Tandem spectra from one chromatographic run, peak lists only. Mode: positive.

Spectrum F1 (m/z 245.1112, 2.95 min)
Ion m/z = 154.0478 120.0508 98.0263 172.0887 70.0266 153.0401 103.0214 245.1114 155.0510 121.0535
Height = 100 92 24 15 15 13 11 8 6 6

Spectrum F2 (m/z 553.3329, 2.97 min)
Ion m/z = 326.1962 229.1366 200.1187 327.1994 230.1397 228.1159 70.0265 155.0921 195.0915 183.0903
Height = 100 87 27 22 13 7 5 5 5 4

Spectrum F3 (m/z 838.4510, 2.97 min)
Ion m/z = 594.3243 838.4501 365.2095 337.2132 595.3270 230.0956 609.3395 366.2128 252.1182 245.1117
Height = 100 87 65 55 33 30 27 13 12 12

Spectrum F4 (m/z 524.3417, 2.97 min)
Ion m/z = 169.1096 197.1075 136.0477 217.1144 233.1105 261.1072 116.0399 120.0505 70.0264 215.1197
Height = 100 69 46 44 33 30 28 27 27 25

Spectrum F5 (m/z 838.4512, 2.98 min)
Ion m/z = 594.3243 838.4506 365.2097 337.2134 230.0957 595.3270 609.3395 366.2127 252.1184 183.1271
Height = 100 81 70 66 33 32 26 15 14 14

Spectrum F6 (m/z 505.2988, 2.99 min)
Ion m/z = 229.1365 136.0478 230.1396 249.1432 70.0265 183.1266 86.0608
Height = 100 37 16 14 13 8 6

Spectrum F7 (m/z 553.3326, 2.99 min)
Ion m/z = 326.1962 229.1367 200.1186 360.1827 263.1239 327.1993 230.1398 70.0264 195.0917 228.1158
Height = 100 85 23 22 22 22 11 7 6 5

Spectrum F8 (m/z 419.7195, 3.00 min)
Ion m/z = 230.0956 155.0559 337.2131 183.1267 217.1144 70.0265 213.0672 252.1181 245.1116 399.1949
Height = 100 66 55 51 40 32 30 29 27 23

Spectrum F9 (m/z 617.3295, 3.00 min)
Ion m/z = 183.1266 217.1143 211.1243 316.1747 155.0560 293.1479 265.1503 245.1126 152.0561 540.0030
Height = 100 80 79 62 47 39 29 29 27 25

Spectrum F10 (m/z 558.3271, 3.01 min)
Ion m/z = 263.1238 360.1826 361.1856 264.1271 70.0265 171.1256 126.0256 195.0916 199.1233
Height = 100 89 28 19 8 8 6 5 5

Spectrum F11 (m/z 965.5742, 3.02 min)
Ion m/z = 965.5731 751.4379 852.4880 752.4415 650.3882 211.1244 733.4274 308.1846 638.3520 853.4902
Height = 100 32 15 13 10 10 8 8 8 7

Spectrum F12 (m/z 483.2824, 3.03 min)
Ion m/z = 215.1197 211.1244 183.1266 70.0265 308.1848 216.1230 409.2374 391.2264 86.0610 316.1747
Height = 100 20 19 15 15 13 9 8 7 6

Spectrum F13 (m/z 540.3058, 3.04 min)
Ion m/z = 215.1196 200.1184 263.1234 70.0265 308.1851 169.1096 216.1228 409.2368 537.3010 183.0904
Height = 100 65 31 18 16 15 14 12 12 12

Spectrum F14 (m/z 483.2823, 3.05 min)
Ion m/z = 215.1198 183.1268 211.1243 70.0265 308.1842 216.1230 409.2378 391.2274 86.0607 312.1797
Height = 100 23 21 15 14 14 9 8 8 6

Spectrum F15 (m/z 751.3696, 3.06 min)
Ion m/z = 489.2307 751.3692 263.1236 326.1600 261.1079 233.1106 490.2336 360.1824 197.1075 166.0619
Height = 100 85 82 60 51 33 31 30 28 27

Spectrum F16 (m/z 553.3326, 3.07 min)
Ion m/z = 326.1962 229.1366 263.1237 360.1825 200.1186 327.1992 230.1396 70.0265 126.0256 195.0916
Height = 100 89 58 52 22 21 13 9 7 7

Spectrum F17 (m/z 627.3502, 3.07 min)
Ion m/z = 383.2206 229.1366 286.1625 155.0560 384.2238 217.1145 245.1117 627.3502 230.1399 530.2950
Height = 100 90 40 25 25 22 17 17 13 9

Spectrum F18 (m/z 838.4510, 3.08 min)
Ion m/z = 838.4500 594.3238 365.2097 337.2132 230.0955 595.3268 609.3396 366.2123 183.1267 245.1115
Height = 100 68 50 45 25 22 17 10 10 9

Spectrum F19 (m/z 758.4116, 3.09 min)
Ion m/z = 344.1716 588.3019 227.0844 345.1746 217.1143 589.3046 245.1109 268.1506 199.0869 758.4118
Height = 100 35 28 19 18 13 13 10 9 9

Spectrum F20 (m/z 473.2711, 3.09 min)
Ion m/z = 229.1364 217.1142 70.0264 230.1398 120.0506 245.1112 218.1175 183.1268
Height = 100 37 19 16 10 8 6 6

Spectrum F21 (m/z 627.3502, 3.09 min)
Ion m/z = 383.2206 229.1366 286.1624 155.0558 384.2238 217.1143 245.1115 627.3500 230.1398 530.2950
Height = 100 95 43 27 25 25 19 17 13 10

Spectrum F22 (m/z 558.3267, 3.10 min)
Ion m/z = 263.1237 360.1823 361.1855 206.0973 264.1270 229.1366 70.0264 171.1254 126.0256 195.0916
Height = 100 90 24 23 19 11 9 7 6 5

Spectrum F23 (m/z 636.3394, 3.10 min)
Ion m/z = 233.1107 261.1078 376.1777 279.1198 234.1136 120.0506 262.1109 233.1476 261.1448 116.0397
Height = 100 67 30 19 16 14 12 12 11 11

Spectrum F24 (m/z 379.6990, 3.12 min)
Ion m/z = 217.1143 245.1114 227.0846 70.0264 199.0869 268.1504 143.0907 344.1716 72.0425 171.0890
Height = 100 54 45 35 34 28 27 24 23 22

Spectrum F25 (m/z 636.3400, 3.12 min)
Ion m/z = 233.1106 261.1076 376.1776 279.1195 120.0507 234.1139 233.1471 116.0399 261.1442 262.1111
Height = 100 63 27 19 16 15 14 13 13 12

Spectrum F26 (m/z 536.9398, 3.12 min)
Ion m/z = 263.1236 169.1095 129.0732 70.0265 226.1366 264.1270 84.0448 389.1774 136.0475 120.0504
Height = 100 28 25 22 21 19 16 16 14 13

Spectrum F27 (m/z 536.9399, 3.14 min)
Ion m/z = 263.1237 169.1094 129.0732 226.1371 229.1366 70.0265 264.1267 389.1779 84.0449 120.0506
Height = 100 28 24 22 22 21 19 17 16 15

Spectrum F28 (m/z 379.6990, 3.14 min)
Ion m/z = 217.1147 245.1118 227.0847 70.0264 199.0870 244.1122 143.0907 72.0424 171.0892 268.1506
Height = 100 56 49 49 37 32 29 27 25 25

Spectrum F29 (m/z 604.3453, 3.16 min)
Ion m/z = 166.0369 279.1311 183.1269 211.1246 326.1962 376.1894 251.1340 261.1190 489.2781 229.1367
Height = 100 68 65 63 27 26 23 21 18 18

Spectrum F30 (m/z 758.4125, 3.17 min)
Ion m/z = 344.1718 588.3024 227.0845 217.1141 229.1368 345.1748 758.4150 245.1111 589.3047 199.0871
Height = 100 32 31 21 19 18 16 16 12 10

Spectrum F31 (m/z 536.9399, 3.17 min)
Ion m/z = 215.1198 211.1246 229.1366 263.1239 183.1270 169.1097 70.0263 324.2172 129.0738 197.1077
Height = 100 84 76 50 40 21 20 14 14 13

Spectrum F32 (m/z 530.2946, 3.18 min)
Ion m/z = 229.1364 155.0560 127.0574 230.1394 70.0264 120.0507 284.1247 183.1264 156.0590 217.1141
Height = 100 50 39 15 14 9 8 6 6 5

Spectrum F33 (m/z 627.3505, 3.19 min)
Ion m/z = 383.2205 229.1365 286.1624 627.3499 155.0561 384.2236 217.1143 245.1115 230.1395 530.2944
Height = 100 99 41 29 28 24 22 17 15 10

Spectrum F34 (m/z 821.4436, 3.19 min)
Ion m/z = 437.1971 215.1198 169.1094 409.2016 338.1246 272.1457 550.2854 385.2364 607.3078 244.1126
Height = 100 96 62 49 46 40 32 27 25 24

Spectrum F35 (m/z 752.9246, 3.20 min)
Ion m/z = 215.1198 653.3624 340.1513 453.2401 229.1363 638.3508 344.1726 263.1231 226.1008 316.1747
Height = 100 36 32 29 27 26 20 18 18 17

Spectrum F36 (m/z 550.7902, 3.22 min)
Ion m/z = 230.0955 337.2130 365.2094 136.0478 235.1264 183.1269 213.0673 217.1144 231.0983 155.0560
Height = 100 36 26 20 18 15 14 13 13 13

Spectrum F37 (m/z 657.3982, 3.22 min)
Ion m/z = 360.1825 263.1237 361.1854 199.1231 171.1254 264.1269 229.1365 197.1073 459.2555
Height = 100 51 24 15 8 8 5 5 5

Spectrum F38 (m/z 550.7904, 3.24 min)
Ion m/z = 230.0956 337.2132 365.2094 136.0478 183.1268 235.1266 213.0676 217.1145 155.0561 231.0984
Height = 100 38 26 21 18 18 15 14 14 14

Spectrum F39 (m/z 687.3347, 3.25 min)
Ion m/z = 229.1367 685.3685 440.2458 217.0630 212.0837 230.1402 534.2166 282.0741 70.0266 183.1270
Height = 100 38 19 17 16 12 12 10 8 8

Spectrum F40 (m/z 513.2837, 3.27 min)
Ion m/z = 245.0977 455.2610 342.1714 171.1257 70.0264 217.1147 120.0506 472.2872 427.2647 227.0843
Height = 100 35 31 31 16 16 15 15 14 14

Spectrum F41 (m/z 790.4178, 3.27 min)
Ion m/z = 383.2210 790.4177 229.1368 286.1627 384.2242 261.1081 530.2949 233.1109 155.0562 408.1852
Height = 100 92 61 27 22 21 16 16 12 10

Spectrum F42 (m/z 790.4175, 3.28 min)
Ion m/z = 383.2209 790.4167 229.1367 286.1627 384.2242 261.1081 233.1108 530.2947 155.0561 120.0507
Height = 100 84 63 29 22 22 17 16 12 10

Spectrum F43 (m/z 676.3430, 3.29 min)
Ion m/z = 263.1237 264.1269 376.1609 213.1032 226.1366 676.3427 166.0620 217.1148 120.0507 70.0266
Height = 100 18 14 14 13 12 11 10 9 8

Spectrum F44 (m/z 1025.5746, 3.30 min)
Ion m/z = 1025.5730 682.3936 827.4341 583.3231 828.4326 683.3960 781.4656 455.2617 584.3235 829.4396
Height = 100 59 52 36 28 22 22 16 13 12

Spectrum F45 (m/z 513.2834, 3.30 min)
Ion m/z = 245.0986 229.1367 283.1151 455.2614 227.0850 70.0265 342.1710 120.0505 217.1146 344.1713
Height = 100 65 55 54 50 49 47 38 38 38

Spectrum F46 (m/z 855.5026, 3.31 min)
Ion m/z = 360.1826 397.2374 496.3094 361.1858 298.1634 263.1239 855.5013 497.3123 398.2400 296.1841
Height = 100 36 35 22 19 18 16 9 8 8

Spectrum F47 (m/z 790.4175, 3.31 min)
Ion m/z = 383.2209 790.4166 229.1367 286.1625 261.1079 384.2236 233.1109 530.2946 155.0562 245.1112
Height = 100 80 65 29 23 21 16 16 12 11

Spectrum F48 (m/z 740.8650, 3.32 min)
Ion m/z = 263.1237 217.1143 264.1270 233.0777 226.1367 714.3842 245.1118 166.0621 185.0701 610.8203
Height = 100 19 17 14 13 12 11 10 9 8

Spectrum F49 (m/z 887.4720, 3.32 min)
Ion m/z = 887.4713 480.2777 365.2097 337.2134 481.2810 627.3505 772.4064 383.2209 366.2124 261.1080
Height = 100 52 44 31 13 13 13 12 9 8

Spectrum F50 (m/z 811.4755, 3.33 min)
Ion m/z = 360.1826 263.1239 361.1859 353.2090 452.2810 424.2860 325.2125 254.1341 244.1122 169.1098
Height = 100 23 22 21 18 14 14 13 7 6

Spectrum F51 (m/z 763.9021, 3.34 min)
Ion m/z = 244.1125 245.1145 656.3261 147.0499 365.2097 337.2137 263.1241 609.3403 229.1369 217.1148
Height = 100 18 14 13 10 8 6 6 6 6

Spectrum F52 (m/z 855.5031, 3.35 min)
Ion m/z = 360.1827 397.2375 496.3099 361.1856 263.1241 298.1632 229.1364 855.5012 497.3127 398.2404
Height = 100 34 33 23 21 20 14 13 9 8

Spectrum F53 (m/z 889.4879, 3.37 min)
Ion m/z = 383.2211 627.3507 229.1367 889.4870 384.2241 628.3538 286.1628 245.1118 217.1144 263.1239
Height = 100 38 27 25 21 15 12 10 9 9

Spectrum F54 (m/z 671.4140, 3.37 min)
Ion m/z = 473.2717 474.2747 376.2152 245.1117 217.1147 279.1565 360.1826 120.0507 377.2177 342.1709
Height = 100 32 22 12 10 9 7 6 5 5

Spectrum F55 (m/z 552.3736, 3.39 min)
Ion m/z = 229.1366 211.1244 183.1268 230.1397 70.0264 324.2169 552.3729 86.0608 212.1275 184.1303
Height = 100 50 37 14 9 9 8 7 7 5

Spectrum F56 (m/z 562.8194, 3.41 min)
Ion m/z = 344.1716 171.1254 227.0843 455.2604 199.0868 342.1711 472.2873 245.1080 199.1232 229.1002
Height = 100 82 79 77 60 56 39 38 33 31

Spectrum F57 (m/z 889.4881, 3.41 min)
Ion m/z = 383.2209 627.3503 229.1368 384.2241 889.4866 628.3536 286.1628 245.1119 217.1144 263.1239
Height = 100 34 30 21 21 13 12 11 10 9

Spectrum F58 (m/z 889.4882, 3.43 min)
Ion m/z = 383.2211 229.1369 627.3500 384.2245 889.4860 286.1635 245.1117 628.3533 217.1146 263.1239
Height = 100 36 32 21 18 14 12 11 11 10

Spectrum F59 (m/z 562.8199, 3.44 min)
Ion m/z = 344.1713 227.0842 171.1255 455.2596 199.0872 244.1120 229.1369 342.1701 245.1075 70.0265
Height = 100 84 83 69 65 54 53 52 49 39

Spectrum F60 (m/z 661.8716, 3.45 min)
Ion m/z = 245.0967 583.3231 496.3098 397.2377 246.1002 298.1636 455.2601 342.1714 584.3268 497.3124
Height = 100 21 19 16 14 11 9 8 7 6

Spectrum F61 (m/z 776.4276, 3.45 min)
Ion m/z = 245.0970 244.1119 583.3242 229.1368 230.0956 725.4206 326.1960 263.1234 215.1197 774.4232
Height = 100 33 33 30 22 22 19 16 16 15

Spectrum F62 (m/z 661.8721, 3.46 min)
Ion m/z = 245.0968 583.3232 496.3091 397.2373 246.0995 229.1368 455.2609 298.1640 342.1717 584.3247
Height = 100 19 17 16 14 13 11 10 8 8

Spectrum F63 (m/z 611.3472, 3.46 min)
Ion m/z = 245.0966 296.1840 583.3229 197.1077 455.2606 342.1709 246.1001 229.1368 395.2578 201.1030
Height = 100 22 21 17 14 14 13 11 11 10

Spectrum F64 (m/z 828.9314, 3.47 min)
Ion m/z = 341.1719 244.1123 673.3394 434.1981 342.1744 226.1006 526.2672 644.3412 674.3428 645.3452
Height = 100 27 23 20 19 17 11 11 9 9

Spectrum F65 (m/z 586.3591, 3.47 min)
Ion m/z = 263.1237 211.1243 183.1267 264.1266 70.0263 586.3585 255.0967 324.2169 212.1276 283.0933
Height = 100 48 38 19 11 10 10 9 8 7

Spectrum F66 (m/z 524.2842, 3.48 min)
Ion m/z = 310.1427 215.1194 282.1460 169.0522 395.2212 225.1200 181.0745 411.1952 266.1138 155.0348
Height = 100 93 73 68 55 55 53 41 34 29

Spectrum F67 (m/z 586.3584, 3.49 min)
Ion m/z = 263.1237 211.1246 183.1267 264.1274 255.0967 70.0265 360.1824 283.0930 586.3592 324.2174
Height = 100 46 34 18 18 15 14 10 9 8

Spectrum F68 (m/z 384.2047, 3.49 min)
Ion m/z = 70.0264 215.1191 207.0923 139.0222 267.1186 126.0608 116.0406 302.1515 197.0793 229.1343
Height = 100 44 22 17 13 12 12 11 11 11

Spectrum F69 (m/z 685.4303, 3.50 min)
Ion m/z = 211.1246 183.1270 441.3020 245.1118 231.1523 324.2172 217.1145 685.4296 342.1712 455.2604
Height = 100 81 59 58 38 36 36 27 25 24

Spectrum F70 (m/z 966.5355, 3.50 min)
Ion m/z = 360.1827 361.1857 508.2739 409.2019 263.1238 607.3452 509.2774 480.2777 381.2054
Height = 100 22 21 15 13 9 6 5 5

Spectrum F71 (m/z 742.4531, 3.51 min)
Ion m/z = 211.1245 441.3017 183.1269 155.0560 324.2172 742.4528 625.3711 231.1524 512.2835 399.1956
Height = 100 90 80 49 45 43 34 34 31 30

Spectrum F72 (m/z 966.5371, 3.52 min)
Ion m/z = 360.1827 361.1859 508.2737 409.2019 263.1239 607.3449 509.2773 480.2781 381.2055
Height = 100 22 21 15 13 9 5 5 5

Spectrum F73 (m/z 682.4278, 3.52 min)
Ion m/z = 211.1246 441.3019 231.1524 229.1367 183.1267 185.1422 510.8007 324.2172 245.1114 86.0608
Height = 100 89 88 69 68 63 60 48 44 40

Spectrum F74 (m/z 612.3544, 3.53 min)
Ion m/z = 199.1233 344.1719 583.3231 171.1254 227.0845 199.0879 455.2604 245.0990 342.1701 142.0955
Height = 100 98 78 71 62 39 35 35 34 31

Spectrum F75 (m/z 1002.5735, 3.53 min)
Ion m/z = 383.2210 627.3508 1002.5720 229.1368 384.2243 628.3533 790.4180 360.1819 245.1100 286.1627
Height = 100 46 33 29 19 16 15 13 9 9

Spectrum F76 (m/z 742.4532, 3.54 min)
Ion m/z = 211.1246 183.1270 441.3018 155.0560 324.2171 742.4528 231.1527 625.3709 512.2841 399.1960
Height = 100 81 80 50 41 35 32 30 28 28

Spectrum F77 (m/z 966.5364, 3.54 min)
Ion m/z = 360.1827 361.1859 508.2740 409.2020 263.1238 607.3446 509.2765 381.2051 480.2785
Height = 100 21 21 16 14 8 6 5 5

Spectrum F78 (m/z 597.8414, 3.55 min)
Ion m/z = 344.1718 583.3232 227.0844 342.1714 455.2607 142.0957 199.0872 584.3271 283.0935 247.1049
Height = 100 89 75 65 60 59 40 35 32 27

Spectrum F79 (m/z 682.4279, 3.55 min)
Ion m/z = 229.1367 211.1241 231.1522 230.0957 183.1273 185.1427 510.8011 86.0606 441.3012 326.1944
Height = 100 99 76 73 73 72 54 52 48 46

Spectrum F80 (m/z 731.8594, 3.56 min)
Ion m/z = 169.1094 263.1234 197.1074 615.8718 559.3278 616.3726 231.1521 510.7985 672.4146 211.1241
Height = 100 89 77 46 36 31 30 25 24 24

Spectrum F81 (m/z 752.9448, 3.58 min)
Ion m/z = 360.1825 263.1237 361.1855 751.4374 264.1272
Height = 100 31 25 6 5

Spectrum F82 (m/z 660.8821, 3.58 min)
Ion m/z = 344.1720 227.0844 296.1843 583.3236 197.1076 199.0868 395.2577 455.2604 345.1743 229.1002
Height = 100 49 37 36 27 26 20 19 18 18

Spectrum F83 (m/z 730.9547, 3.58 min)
Ion m/z = 169.1099 197.1074 730.9561 615.8719 245.0970 559.3275 231.1521 616.3718 409.2013 559.8290
Height = 100 80 49 32 29 29 28 27 23 23

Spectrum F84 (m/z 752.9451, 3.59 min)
Ion m/z = 360.1826 263.1238 361.1858 264.1271 751.4385 638.3524
Height = 100 31 24 6 5 4

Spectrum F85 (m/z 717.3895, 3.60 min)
Ion m/z = 245.0967 409.2012 583.3234 508.2738 381.2056 584.3261 169.1097 455.2608 310.1278 509.2770
Height = 100 56 50 47 27 21 20 17 17 15

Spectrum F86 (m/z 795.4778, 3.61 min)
Ion m/z = 244.1122 795.4774 231.1519 229.1360 211.1244 183.1266 352.1927 280.1518 441.3015 326.1612
Height = 100 92 79 71 65 57 53 49 47 46

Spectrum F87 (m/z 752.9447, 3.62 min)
Ion m/z = 360.1825 263.1238 361.1856 264.1271 751.4387 638.3520
Height = 100 34 24 6 5 4

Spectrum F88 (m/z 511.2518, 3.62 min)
Ion m/z = 227.0995 255.0967 283.0937 228.1028 256.0999 130.0363 229.1366 284.0970
Height = 100 87 19 17 16 13 8 4

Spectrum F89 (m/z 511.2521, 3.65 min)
Ion m/z = 227.0997 255.0968 283.0936 228.1027 256.1001 130.0363 229.1362
Height = 100 81 18 18 17 15 8

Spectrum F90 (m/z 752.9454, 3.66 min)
Ion m/z = 360.1826 263.1237 361.1856 751.4383 264.1272 229.1366
Height = 100 31 24 6 5 5

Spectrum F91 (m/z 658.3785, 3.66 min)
Ion m/z = 245.0967 583.3234 342.1710 455.2602 584.3257 246.0998 70.0265 211.1239 427.2640 472.2874
Height = 100 38 21 21 15 13 11 11 11 10

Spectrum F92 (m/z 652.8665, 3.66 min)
Ion m/z = 409.2015 583.3232 508.2739 169.1097 381.2052 455.2610 342.1716 116.0400 310.1275 227.0848
Height = 100 73 71 53 52 49 46 40 39 29

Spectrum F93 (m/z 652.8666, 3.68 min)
Ion m/z = 244.1124 409.2012 583.3226 508.2733 169.1091 381.2049 455.2600 116.0398 342.1707 229.1367
Height = 100 87 73 65 54 53 51 51 51 41

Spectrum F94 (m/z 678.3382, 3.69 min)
Ion m/z = 325.1297 353.1261 183.1268 211.1244 326.1961 326.1325 258.0463 354.1286 229.1368 450.1838
Height = 100 48 48 45 19 19 16 11 10 9

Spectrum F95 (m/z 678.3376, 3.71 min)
Ion m/z = 325.1295 183.1268 353.1261 211.1247 326.1324 258.0464 326.1960 354.1292 116.0398 229.1364
Height = 100 50 45 45 20 18 17 10 9 9

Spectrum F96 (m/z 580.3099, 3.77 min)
Ion m/z = 169.1096 86.0607 70.0267 118.0554 183.1271 231.1520 424.2064 197.1078 229.1363 211.1243
Height = 100 81 59 44 43 43 38 36 36 34

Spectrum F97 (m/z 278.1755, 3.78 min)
Ion m/z = 191.0637 233.1147 218.0899 117.0393 205.0806 105.0373 91.0195 155.0597 179.0622 204.0724
Height = 100 79 69 64 53 52 49 40 37 35

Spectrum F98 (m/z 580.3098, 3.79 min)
Ion m/z = 229.1360 169.1100 86.0610 70.0264 263.1247 211.1255 116.0398 360.1808 244.1127 197.1067
Height = 100 90 81 54 53 43 40 39 38 36

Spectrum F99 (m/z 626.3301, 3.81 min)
Ion m/z = 273.1201 301.1167 183.1269 211.1244 398.1752 274.1233 326.1962 623.0323 206.0359 302.1197
Height = 100 60 53 42 17 17 14 12 11 11

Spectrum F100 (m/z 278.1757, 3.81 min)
Ion m/z = 191.0639 233.1146 218.0898 117.0392 205.0804 105.0374 91.0195 155.0598 179.0624 278.1757
Height = 100 75 70 67 55 53 46 39 36 36

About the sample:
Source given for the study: Skin microbe isolates
Acquired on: impact HD
Study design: Bacterial and fungal isolates from healthy human skin were grown in TSB and their culture extracts profiled by LC-MS/MS. The dataset is a metabolomic resource of individual isolates, with internal QC runs and no designed comparison groups.
Sample: medium: TSB; material: culture extract of skin isolate; setting: human skin isolate; extract: SPE HLB, 100% MeOH elution
Title: Human Skin Microbiome Isolates
